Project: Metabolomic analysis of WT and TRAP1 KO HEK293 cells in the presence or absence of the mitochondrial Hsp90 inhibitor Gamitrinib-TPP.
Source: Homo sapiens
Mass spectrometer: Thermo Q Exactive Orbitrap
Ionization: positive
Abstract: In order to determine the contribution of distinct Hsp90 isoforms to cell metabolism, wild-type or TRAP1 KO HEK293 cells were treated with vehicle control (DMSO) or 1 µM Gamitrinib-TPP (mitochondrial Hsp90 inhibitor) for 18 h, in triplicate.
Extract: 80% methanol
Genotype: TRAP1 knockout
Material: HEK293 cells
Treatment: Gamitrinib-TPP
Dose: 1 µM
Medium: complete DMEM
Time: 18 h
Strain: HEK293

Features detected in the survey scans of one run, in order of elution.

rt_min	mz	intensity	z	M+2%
12.88	732.772	1.7e4	-	-
12.90	323.091	8.5e4	-	-
12.90	531.864	7.6e4	-	-
12.90	536.819	5.3e4	-	-
12.90	697.793	3.0e4	-	-
12.90	480.936	2.2e4	-	-
12.90	284.053	2.2e4	-	-
12.90	638.741	1.8e4	-	-
12.90	418.857	1.7e4	-	-
12.90	148.097	1.6e4	-	-
12.90	434.871	1.4e4	-	-
12.93	382.959	1.9e4	-	-
12.93	207.005	1.8e4	-	-
12.93	181.015	1.8e4	-	-
12.93	556.863	1.5e4	-	-
12.95	578.775	1.0e5	-	-
12.95	498.809	6.9e4	-	-
12.95	676.752	6.6e4	-	-
12.95	396.861	5.2e4	-	-
12.95	476.798	4.1e4	-	-
12.95	671.797	3.4e4	-	-
12.95	680.766	2.6e4	-	-
12.95	464.839	2.0e4	-	-
12.95	402.978	1.8e4	-	-
12.95	169.086	1.7e4	-	-
12.95	298.993	1.7e4	-	-
12.95	225.016	1.6e4	-	-
12.95	731.763	1.5e4	-	-
12.95	561.819	1.4e4	-	-
12.97	242.642	7.5e4	2	-
12.97	126.091	5.2e4	-	-
12.97	482.806	3.6e4	-	-
12.97	634.796	3.0e4	-	-
12.97	410.123	2.2e4	-	-
12.97	109.028	1.9e4	-	-
12.97	305.001	1.7e4	-	-
12.99	460.824	2.2e5	-	-
12.99	283.019	2.1e5	1	-
12.99	278.063	1.2e5	-	-
12.99	291.130	1.1e5	1	-
12.99	454.816	7.0e4	-	-
12.99	562.816	5.9e4	-	-
12.99	698.734	3.4e4	-	-
12.99	558.801	3.4e4	-	-
12.99	580.783	2.3e4	-	-
12.99	656.778	2.1e4	-	-
12.99	617.827	2.0e4	-	-
12.99	502.918	2.0e4	-	-
12.99	108.068	2.0e4	-	-
12.99	596.786	1.9e4	-	-
12.99	168.102	1.5e4	-	-
13.01	261.037	2.1e5	1	-
13.01	436.879	4.4e4	-	-
13.01	114.055	3.6e4	-	-
13.01	702.748	2.9e4	-	-
13.01	678.760	1.8e4	-	-
13.01	230.231	1.5e4	-	-
13.01	183.102	1.5e4	-	-
13.03	199.169	1.7e4	-	-
13.10	424.156	3.4e4	-	-
13.10	397.145	2.7e4	-	-
13.10	534.856	2.2e4	-	-
13.10	736.718	1.6e4	-	-
13.10	174.076	1.5e4	-	-
13.12	600.756	3.0e4	-	-
13.12	141.066	3.0e4	-	-
13.12	237.016	2.8e4	-	-
13.12	838.668	1.8e4	-	-
13.12	299.951	1.6e4	-	-
13.14	367.135	1.1e5	1	-
13.14	219.005	4.1e4	-	-
13.14	584.798	2.1e4	-	-
13.14	720.716	1.6e4	-	-
13.16	273.037	1.0e5	-	-
13.16	265.056	2.8e4	-	-
13.16	322.107	2.2e4	-	-
13.16	389.117	1.8e4	-	-
13.16	86.024	1.5e4	-	-
13.19	305.080	2.0e5	1	-
13.19	313.029	4.5e4	-	-
13.19	290.063	1.5e4	-	-
13.21	243.074	1.4e5	1	-
13.21	460.867	4.2e4	-	-
13.21	416.872	3.5e4	-	-
13.21	291.047	3.3e4	-	-
13.21	256.899	3.2e4	-	-
13.21	374.850	2.0e4	-	-
13.23	600.800	2.4e4	-	-
13.25	622.782	3.7e4	-	-
13.25	724.731	1.7e4	-	-
13.27	338.902	7.4e4	-	-
13.27	500.023	5.7e4	-	-
13.27	190.071	4.4e4	-	-
13.27	274.092	2.3e4	-	-
13.27	618.768	1.6e4	-	-
13.29	332.095	1.2e5	1	-
13.29	282.924	2.5e4	-	-
13.29	482.997	1.9e4	-	-
13.29	452.054	1.8e4	-	-
13.29	556.837	1.5e4	-	-
